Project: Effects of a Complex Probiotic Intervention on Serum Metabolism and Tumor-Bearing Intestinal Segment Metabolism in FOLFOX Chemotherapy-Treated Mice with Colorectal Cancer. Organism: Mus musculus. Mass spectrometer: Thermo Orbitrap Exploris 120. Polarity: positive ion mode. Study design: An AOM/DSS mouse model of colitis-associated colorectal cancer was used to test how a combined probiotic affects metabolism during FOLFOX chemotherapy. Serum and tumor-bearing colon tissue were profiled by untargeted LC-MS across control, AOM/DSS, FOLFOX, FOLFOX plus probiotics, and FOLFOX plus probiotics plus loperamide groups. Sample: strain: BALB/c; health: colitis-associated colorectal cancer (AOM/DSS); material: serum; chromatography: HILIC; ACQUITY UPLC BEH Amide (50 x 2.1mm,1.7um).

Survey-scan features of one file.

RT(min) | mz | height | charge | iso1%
1.47 | 827.602 | 2.3e5 | 1 | 50
1.47 | 802.594 | 1.7e5 | - | -
1.48 | 839.700 | 2.8e5 | 1 | 62
1.48 | 295.226 | 1.0e5 | - | -
1.48 | 910.743 | 9.7e4 | - | -
1.48 | 89.401 | 8.7e4 | - | -
1.49 | 776.578 | 6.5e5 | - | -
1.49 | 89.514 | 5.6e5 | - | -
1.49 | 791.605 | 3.9e5 | - | -
1.49 | 89.625 | 2.7e5 | - | -
1.49 | 414.358 | 2.1e5 | - | -
1.49 | 446.326 | 2.0e5 | - | -
1.49 | 89.290 | 1.8e5 | - | -
1.49 | 170.970 | 1.1e5 | - | -
1.50 | 833.652 | 1.7e6 | 1 | 54
1.50 | 90.521 | 1.2e6 | - | -
1.50 | 90.186 | 9.2e5 | - | -
1.50 | 290.129 | 2.9e5 | - | -
1.50 | 273.102 | 2.5e5 | - | -
1.50 | 1088.083 | 1.6e5 | - | -
1.50 | 1117.081 | 1.2e5 | - | -
1.50 | 101.071 | 9.2e4 | - | -
1.51 | 801.588 | 2.1e5 | - | -
1.51 | 198.062 | 2.0e5 | - | -
1.51 | 88.050 | 1.0e5 | - | -
1.52 | 159.051 | 2.2e6 | - | -
1.52 | 116.045 | 7.6e5 | - | -
1.52 | 203.015 | 3.0e5 | - | -
1.52 | 176.078 | 2.9e5 | - | -
1.52 | 730.734 | 1.6e5 | - | -
1.52 | 838.682 | 1.3e5 | - | -
1.52 | 595.380 | 1.0e5 | - | -
1.53 | 89.849 | 6.0e5 | - | -
1.53 | 826.686 | 1.9e5 | - | -
1.54 | 166.072 | 1.5e6 | - | -
1.54 | 89.738 | 1.2e6 | - | -
1.54 | 829.620 | 5.0e5 | 1 | 55
1.54 | 792.612 | 2.1e5 | - | -
1.54 | 841.715 | 1.7e5 | 1 | 52
1.54 | 819.637 | 1.7e5 | - | -
1.54 | 277.216 | 1.7e5 | - | -
1.54 | 88.021 | 1.2e5 | - | -
1.55 | 827.701 | 8.5e5 | 1 | 54
1.55 | 845.593 | 1.4e5 | - | -
1.55 | 1089.415 | 1.2e5 | - | -
1.55 | 498.058 | 8.6e4 | - | -
1.56 | 793.621 | 9.7e5 | 1 | 45
1.56 | 90.297 | 9.2e5 | - | -
1.56 | 422.326 | 3.7e5 | 1 | 34
1.56 | 825.685 | 3.5e5 | - | -
1.56 | 1068.418 | 1.2e5 | - | -
1.56 | 105.090 | 8.8e4 | - | -
1.58 | 835.666 | 2.0e6 | 1 | 52
1.58 | 822.653 | 1.3e5 | - | -
1.58 | 823.665 | 1.1e5 | - | -
1.58 | 732.065 | 9.7e4 | - | -
1.59 | 90.521 | 2.2e6 | - | -
1.59 | 398.326 | 1.8e6 | 1 | 26
1.59 | 90.186 | 1.8e6 | - | -
1.59 | 90.633 | 5.3e5 | - | -
1.59 | 271.092 | 4.5e5 | - | -
1.59 | 90.066 | 2.4e5 | - | -
1.59 | 814.606 | 2.3e5 | - | -
1.59 | 89.962 | 1.8e5 | - | -
1.59 | 820.639 | 1.3e5 | - | -
1.59 | 658.511 | 7.8e4 | - | -
1.59 | 283.175 | 7.3e4 | - | -
1.60 | 88.853 | 4.4e5 | - | -
1.60 | 88.964 | 2.2e5 | - | -
1.60 | 155.054 | 1.9e5 | - | -
1.60 | 812.592 | 9.9e4 | - | -
1.60 | 203.423 | 8.3e4 | - | -
1.60 | 728.005 | 7.2e4 | - | -
1.61 | 133.072 | 9.6e5 | - | -
1.61 | 803.693 | 2.4e5 | - | -
1.61 | 908.078 | 2.0e5 | - | -
1.61 | 996.415 | 1.3e5 | - | -
1.61 | 118.068 | 8.7e4 | - | -
1.62 | 464.386 | 2.1e5 | - | -
1.62 | 790.678 | 1.1e5 | - | -
1.62 | 666.055 | 1.0e5 | - | -
1.63 | 102.128 | 3.2e6 | - | -
1.63 | 394.295 | 5.1e5 | - | -
1.63 | 908.743 | 1.7e5 | - | -
1.63 | 386.326 | 1.5e5 | - | -
1.63 | 338.341 | 1.1e5 | - | -
1.64 | 118.032 | 7.3e5 | - | -
1.64 | 128.070 | 3.5e5 | - | -
1.64 | 302.088 | 1.5e5 | - | -
1.64 | 1118.578 | 1.4e5 | - | -
1.64 | 759.224 | 1.0e5 | - | -
1.65 | 130.065 | 4.4e5 | - | -
1.65 | 551.561 | 1.5e5 | - | -
1.65 | 307.107 | 8.8e4 | - | -
1.66 | 78.175 | 1.5e6 | - | -
1.68 | 208.097 | 1.8e6 | - | -
1.68 | 78.286 | 1.6e6 | - | -
1.68 | 166.086 | 3.4e5 | - | -
1.68 | 240.071 | 2.6e5 | - | -
1.69 | 79.452 | 1.6e6 | - | -
1.69 | 733.995 | 1.5e6 | - | -
1.69 | 737.991 | 9.1e5 | - | -
1.69 | 396.311 | 8.8e5 | 1 | 29
1.69 | 76.039 | 8.7e5 | - | -
1.69 | 718.021 | 7.8e5 | - | -
1.69 | 185.071 | 7.7e5 | - | -
1.69 | 716.024 | 6.7e5 | - | -
1.69 | 203.081 | 5.5e5 | - | -
1.69 | 116.070 | 4.7e5 | - | -
1.69 | 360.976 | 3.7e5 | - | -
1.69 | 130.050 | 3.2e5 | - | -
1.69 | 88.112 | 2.2e5 | - | -
1.69 | 111.092 | 1.6e5 | - | -
1.70 | 773.652 | 3.2e6 | 1 | 40
1.70 | 781.620 | 2.7e6 | 1 | 45
1.70 | 835.665 | 2.4e6 | 1 | 50
1.70 | 797.653 | 2.3e6 | 1 | 58
1.70 | 771.638 | 2.2e6 | 1 | 58
1.70 | 159.076 | 1.6e6 | - | -
1.70 | 141.999 | 1.5e6 | - | -
1.70 | 112.050 | 1.2e6 | - | -
1.70 | 536.407 | 1.2e6 | 1 | 43
1.70 | 731.999 | 1.1e6 | - | -
1.70 | 779.603 | 9.8e5 | - | -
1.70 | 902.572 | 9.2e5 | - | -
1.70 | 87.295 | 8.9e5 | - | -
1.70 | 84.181 | 7.1e5 | - | -
1.70 | 834.652 | 7.1e5 | - | -
1.70 | 84.405 | 6.9e5 | - | -
1.70 | 677.562 | 6.8e5 | - | -
1.70 | 769.616 | 6.5e5 | - | -
1.70 | 606.449 | 5.7e5 | - | -
1.70 | 580.362 | 5.3e5 | - | -
1.70 | 87.407 | 4.4e5 | - | -
1.70 | 220.108 | 4.1e5 | - | -
1.70 | 87.071 | 4.0e5 | - | -
1.70 | 741.591 | 3.8e5 | - | -
1.70 | 80.842 | 3.8e5 | - | -
1.70 | 84.292 | 3.6e5 | - | -
1.70 | 777.594 | 3.5e5 | - | -
1.70 | 767.607 | 3.1e5 | - | -
1.70 | 739.989 | 3.1e5 | - | -
1.70 | 685.205 | 3.0e5 | - | -
1.70 | 87.519 | 2.9e5 | - | -
1.70 | 103.131 | 2.9e5 | - | -
1.70 | 140.118 | 2.9e5 | - | -
1.70 | 83.957 | 2.8e5 | - | -
1.70 | 84.516 | 2.7e5 | - | -
1.70 | 264.107 | 2.4e5 | - | -
1.70 | 87.183 | 2.1e5 | - | -
1.70 | 356.983 | 1.8e5 | - | -
1.71 | 81.066 | 3.0e6 | - | -
1.71 | 81.401 | 3.0e6 | - | -
1.71 | 580.433 | 1.9e6 | - | -
1.71 | 751.575 | 1.7e6 | 1 | 55
1.71 | 851.637 | 1.5e6 | 1 | 60
1.71 | 81.177 | 1.3e6 | - | -
1.71 | 784.585 | 1.0e6 | - | -
1.71 | 115.086 | 8.9e5 | - | -
1.71 | 739.576 | 7.3e5 | - | -
1.71 | 81.513 | 6.7e5 | - | -
1.71 | 736.566 | 6.5e5 | - | -
1.71 | 808.584 | 4.9e5 | - | -
1.71 | 358.295 | 4.7e5 | - | -
1.71 | 436.354 | 4.4e5 | - | -
1.71 | 708.595 | 4.4e5 | - | -
1.71 | 737.560 | 4.3e5 | - | -
1.71 | 100.039 | 4.3e5 | - | -
1.71 | 226.159 | 4.3e5 | - | -
1.71 | 811.594 | 3.8e5 | - | -
1.71 | 84.286 | 3.0e5 | - | -
1.72 | 769.561 | 2.8e6 | 1 | 51
1.72 | 767.543 | 1.5e6 | - | -
1.72 | 298.114 | 1.5e6 | - | -
1.72 | 740.521 | 1.3e6 | - | -
1.72 | 126.066 | 1.2e6 | - | -
1.72 | 173.071 | 1.1e6 | - | -
1.72 | 166.072 | 9.7e5 | - | -
1.72 | 777.494 | 9.7e5 | 1 | 50
1.72 | 82.393 | 9.5e5 | - | -
1.72 | 803.662 | 8.9e5 | - | -
1.72 | 1079.863 | 7.1e5 | - | -
1.72 | 703.771 | 6.8e5 | - | -
1.72 | 703.104 | 5.3e5 | - | -
1.72 | 734.569 | 5.2e5 | - | -
1.72 | 242.113 | 5.2e5 | - | -
1.72 | 862.628 | 5.1e5 | - | -
1.72 | 170.079 | 5.0e5 | - | -
1.72 | 131.081 | 3.6e5 | - | -
1.72 | 99.092 | 3.6e5 | - | -
1.72 | 151.061 | 2.9e5 | - | -
1.73 | 368.279 | 3.0e6 | 1 | 24
1.73 | 782.567 | 1.9e6 | 1 | 53
1.73 | 810.601 | 1.6e6 | 1 | 36
1.73 | 726.055 | 1.0e6 | - | -
1.73 | 806.571 | 1.0e6 | - | -
1.73 | 79.733 | 9.8e5 | - | -
1.73 | 80.729 | 5.3e5 | - | -
1.73 | 392.279 | 4.8e5 | - | -
1.73 | 834.597 | 4.5e5 | - | -
1.73 | 761.523 | 4.4e5 | - | -
1.73 | 79.844 | 4.0e5 | - | -
1.74 | 722.546 | 3.2e6 | 2 | 64
1.74 | 1076.843 | 1.2e6 | 2 | 72
1.74 | 761.585 | 1.1e6 | - | -
1.74 | 714.563 | 1.1e6 | - | -
1.74 | 1084.824 | 1.0e6 | - | -
1.74 | 781.549 | 9.5e5 | - | -
1.74 | 1064.843 | 7.9e5 | 2 | 93
1.74 | 740.574 | 6.5e5 | - | -
1.74 | 391.777 | 5.2e5 | - | -
1.74 | 1076.334 | 5.0e5 | - | -
1.74 | 614.482 | 3.9e5 | - | -
1.74 | 570.457 | 3.7e5 | - | -
1.74 | 1088.348 | 3.7e5 | - | -
1.75 | 739.513 | 2.7e6 | - | -
1.75 | 572.372 | 2.0e6 | 1 | 27
1.75 | 302.215 | 1.8e6 | 1 | 19
1.75 | 182.048 | 1.5e6 | - | -
1.75 | 80.618 | 1.3e6 | - | -
1.75 | 78.510 | 1.1e6 | - | -
1.75 | 175.896 | 9.5e5 | - | -
1.75 | 176.018 | 7.7e5 | - | -
1.75 | 699.541 | 7.6e5 | - | -
1.75 | 155.174 | 7.4e5 | - | -
1.75 | 318.181 | 6.2e5 | - | -
1.75 | 801.540 | 5.9e5 | - | -
1.75 | 779.497 | 5.4e5 | - | -
1.75 | 724.056 | 4.8e5 | - | -
1.75 | 82.504 | 3.8e5 | - | -
1.75 | 628.501 | 3.6e5 | - | -
1.76 | 76.730 | 2.3e6 | - | -
1.76 | 1065.851 | 2.0e6 | 2 | 122
1.76 | 727.516 | 1.6e6 | 1 | 36
1.76 | 571.356 | 1.5e6 | - | -
1.76 | 712.547 | 1.3e6 | - | -
1.76 | 1073.833 | 1.0e6 | 2 | 110
1.76 | 526.331 | 6.9e5 | - | -
1.76 | 636.494 | 6.8e5 | - | -
1.76 | 176.146 | 4.2e5 | - | -
1.76 | 554.410 | 3.3e5 | - | -
1.76 | 74.060 | 2.8e5 | - | -
1.77 | 508.376 | 3.1e6 | 1 | 31
1.77 | 174.102 | 1.2e6 | - | -
1.77 | 687.542 | 1.2e6 | 1 | 45
1.77 | 994.717 | 6.2e5 | - | -
1.77 | 76.841 | 4.6e5 | - | -
1.77 | 175.890 | 4.2e5 | - | -
1.79 | 371.264 | 8.5e5 | 2 | 47
1.79 | 1135.667 | 7.0e5 | 1 | 73
1.80 | 300.199 | 3.2e6 | 1 | 22
1.80 | 344.279 | 3.1e6 | 1 | 25
1.80 | 1111.672 | 3.0e6 | 1 | 69
1.80 | 711.542 | 2.7e6 | - | -
1.80 | 590.322 | 2.6e6 | - | -
1.80 | 75.061 | 1.7e6 | - | -
1.80 | 1061.749 | 1.1e6 | - | -
1.80 | 622.479 | 8.7e5 | - | -
1.80 | 632.945 | 8.5e5 | 2 | 71
1.80 | 713.497 | 8.1e5 | - | -
1.80 | 582.422 | 6.5e5 | - | -
1.80 | 75.172 | 6.4e5 | - | -
1.80 | 590.381 | 5.9e5 | - | -
1.80 | 283.172 | 5.4e5 | - | -
1.80 | 274.274 | 4.4e5 | - | -
1.80 | 905.610 | 3.2e5 | - | -
1.81 | 506.360 | 2.2e6 | 1 | 33
1.81 | 673.526 | 1.7e6 | 1 | 46
1.81 | 697.525 | 1.4e6 | - | -
1.81 | 247.108 | 1.0e6 | - | -
1.81 | 634.481 | 9.0e5 | 1 | 48
1.81 | 128.082 | 5.6e5 | - | -
1.81 | 118.745 | 4.2e5 | - | -
1.81 | 118.086 | 3.4e5 | - | -
1.81 | 136.086 | 2.7e5 | - | -
1.81 | 127.098 | 2.5e5 | - | -
1.82 | 494.361 | 2.3e6 | - | -
1.82 | 661.527 | 1.6e6 | 1 | 40
1.82 | 1131.825 | 1.3e6 | 1 | 58
1.82 | 1129.809 | 1.0e6 | - | -
1.82 | 504.344 | 9.9e5 | - | -
1.82 | 116.415 | 9.7e5 | - | -
1.82 | 1077.691 | 6.1e5 | - | -
1.82 | 647.511 | 6.1e5 | - | -
1.82 | 131.094 | 6.0e5 | - | -
1.82 | 630.446 | 5.5e5 | - | -
1.82 | 632.464 | 5.3e5 | - | -
1.82 | 584.311 | 5.2e5 | - | -
1.82 | 116.527 | 4.8e5 | - | -
1.82 | 620.464 | 4.6e5 | - | -
1.82 | 537.374 | 4.2e5 | - | -
1.82 | 142.035 | 4.0e5 | - | -
1.82 | 646.420 | 3.7e5 | - | -
1.82 | 220.108 | 3.3e5 | - | -
1.83 | 831.694 | 3.2e6 | 1 | 49
1.83 | 829.678 | 2.8e6 | 1 | 52
1.83 | 1003.710 | 1.5e6 | 1 | 47
1.83 | 1055.699 | 1.1e6 | - | -
1.83 | 86.096 | 1.1e6 | - | -
1.83 | 604.431 | 9.9e5 | - | -
1.83 | 989.693 | 9.6e5 | - | -
1.83 | 827.662 | 9.4e5 | 1 | 65
1.83 | 1001.692 | 8.0e5 | - | -
1.83 | 83.060 | 7.5e5 | - | -
1.83 | 116.191 | 7.3e5 | - | -
1.83 | 454.292 | 5.9e5 | - | -
1.83 | 84.081 | 4.9e5 | - | -
1.83 | 219.076 | 4.4e5 | - | -
1.83 | 87.055 | 2.7e5 | - | -
1.84 | 102.128 | 2.9e6 | - | -
1.84 | 115.967 | 1.7e6 | - | -
1.84 | 999.680 | 1.4e6 | - | -
1.84 | 158.012 | 1.4e6 | - | -
1.84 | 342.264 | 1.2e6 | 1 | 27
1.84 | 1103.795 | 1.2e6 | 1 | 50
1.84 | 532.339 | 9.9e5 | 1 | 41
1.84 | 116.079 | 9.1e5 | - | -
1.84 | 199.001 | 9.0e5 | - | -
1.84 | 602.416 | 8.5e5 | - | -
1.84 | 70.065 | 7.4e5 | - | -
1.84 | 115.743 | 7.4e5 | - | -
1.84 | 592.436 | 6.9e5 | - | -
1.84 | 432.280 | 4.7e5 | - | -
1.84 | 622.338 | 4.6e5 | - | -
1.84 | 548.311 | 4.3e5 | - | -
1.84 | 128.070 | 3.2e5 | - | -
1.84 | 130.588 | 3.1e5 | - | -
1.85 | 1029.686 | 3.1e6 | 1 | 61
1.85 | 975.679 | 1.4e6 | - | -
1.85 | 578.393 | 9.2e5 | - | -
1.85 | 1101.777 | 9.1e5 | 1 | 52
1.85 | 130.086 | 7.9e5 | - | -
1.85 | 1052.674 | 7.9e5 | - | -
1.85 | 987.675 | 7.9e5 | - | -
1.85 | 798.979 | 6.9e5 | - | -
1.85 | 610.184 | 6.6e5 | - | -
1.85 | 1047.653 | 5.0e5 | - | -
1.85 | 817.678 | 4.8e5 | - | -
1.85 | 492.344 | 4.8e5 | - | -
1.85 | 97.076 | 4.0e5 | - | -
1.86 | 455.187 | 2.0e6 | - | -
1.86 | 961.659 | 1.5e6 | - | -
1.86 | 985.659 | 1.5e6 | - | -
1.86 | 600.400 | 1.4e6 | - | -
1.86 | 1027.663 | 1.2e6 | - | -
1.86 | 983.645 | 1.1e6 | - | -
1.86 | 1099.764 | 1.0e6 | 1 | 71
1.86 | 1026.661 | 8.7e5 | - | -
1.86 | 509.344 | 8.0e5 | - | -
1.86 | 618.308 | 7.2e5 | - | -
1.86 | 113.076 | 7.0e5 | - | -
1.86 | 98.975 | 6.4e5 | - | -
1.86 | 113.071 | 4.5e5 | - | -
1.86 | 1040.749 | 4.5e5 | - | -
1.86 | 85.076 | 4.4e5 | - | -
1.86 | 122.071 | 2.7e5 | - | -
1.87 | 1013.653 | 3.2e6 | 1 | 80
1.87 | 140.002 | 3.1e6 | - | -
1.87 | 1021.629 | 2.8e6 | 1 | 54
1.87 | 997.625 | 2.7e6 | 1 | 39
1.87 | 566.417 | 2.4e6 | 1 | 27
1.87 | 112.964 | 2.4e6 | - | -
1.87 | 497.295 | 2.2e6 | - | -
1.87 | 110.298 | 1.8e6 | - | -
1.87 | 594.485 | 1.8e6 | 1 | 27
1.87 | 959.645 | 1.6e6 | - | -
1.87 | 181.028 | 1.6e6 | - | -
1.87 | 184.077 | 1.5e6 | - | -
1.87 | 598.388 | 1.1e6 | - | -
1.87 | 594.309 | 1.1e6 | - | -
1.87 | 596.372 | 1.1e6 | - | -
1.87 | 1046.636 | 9.7e5 | - | -
1.87 | 165.051 | 9.5e5 | - | -
1.87 | 124.086 | 9.4e5 | - | -
1.87 | 1045.629 | 8.8e5 | - | -
1.87 | 1029.627 | 7.4e5 | - | -
1.87 | 108.055 | 6.3e5 | - | -
1.87 | 149.023 | 6.1e5 | - | -
1.87 | 110.409 | 4.7e5 | - | -
1.87 | 130.159 | 4.6e5 | - | -
1.88 | 1057.720 | 2.9e6 | 1 | 40
1.88 | 118.186 | 2.3e6 | - | -
1.88 | 592.472 | 2.0e6 | 1 | 49
1.88 | 933.630 | 1.7e6 | - | -
1.88 | 745.587 | 1.6e6 | - | -
1.88 | 795.429 | 1.6e6 | - | -
1.88 | 989.656 | 1.5e6 | - | -
1.88 | 1062.659 | 1.4e6 | - | -
1.88 | 118.298 | 1.2e6 | - | -
1.88 | 747.600 | 1.1e6 | - | -
1.88 | 1050.662 | 9.9e5 | 2 | 70
1.88 | 479.330 | 7.5e5 | - | -
1.88 | 1058.650 | 7.3e5 | - | -
1.88 | 1063.164 | 4.9e5 | - | -
1.90 | 115.520 | 1.9e6 | - | -
1.90 | 771.428 | 1.4e6 | - | -
1.90 | 1117.718 | 1.4e6 | - | -
1.90 | 115.631 | 1.1e6 | - | -
1.90 | 1049.661 | 9.2e5 | - | -
1.90 | 462.298 | 9.1e5 | - | -
